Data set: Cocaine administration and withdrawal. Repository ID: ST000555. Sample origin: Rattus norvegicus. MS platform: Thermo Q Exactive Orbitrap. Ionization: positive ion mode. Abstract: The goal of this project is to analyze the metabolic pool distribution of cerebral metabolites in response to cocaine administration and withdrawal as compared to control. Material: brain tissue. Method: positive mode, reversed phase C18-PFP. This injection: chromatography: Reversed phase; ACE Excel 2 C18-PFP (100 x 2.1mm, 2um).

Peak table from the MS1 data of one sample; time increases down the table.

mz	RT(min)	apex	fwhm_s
774.8	3.07	2.9e4	5
445.1	3.07	2.5e4	3
513.0	3.07	2.4e4	6
326.3	3.07	2.4e4	3
578.5	3.08	7.4e4	3
718.8	3.08	6.9e4	3
579.2	3.08	5.8e4	2
821.3	3.08	3.0e4	2
649.3	3.08	2.7e4	4
788.6	3.08	2.3e4	5
736.8	3.08	2.2e4	3
719.0	3.08	4.2e4	5
332.2	3.08	3.5e4	2
711.5	3.08	3.3e4	4
867.1	3.08	2.9e4	2
264.2	3.08	2.2e4	2
481.4	3.09	4.1e4	2
459.3	3.09	3.9e4	3
348.3	3.09	3.7e4	2
860.2	3.09	3.6e4	3
872.8	3.10	3.8e4	3
232.1	3.10	3.5e4	3
775.6	3.10	2.9e4	4
536.4	3.10	2.3e4	5
813.2	3.11	9.8e4	3
609.4	3.11	4.6e4	2
650.7	3.11	3.6e4	3
352.2	3.11	3.1e4	2
931.2	3.11	3.0e4	5
585.8	3.11	2.7e4	4
856.2	3.11	2.3e4	3
804.2	3.11	2.2e4	2
813.7	3.11	9.4e4	3
172.1	3.11	6.2e4	8
761.5	3.11	4.8e4	3
256.1	3.11	3.3e4	3
867.4	3.12	1.0e5	2
378.1	3.12	9.4e4	3
822.8	3.12	2.1e4	4
723.3	3.13	2.5e4	2
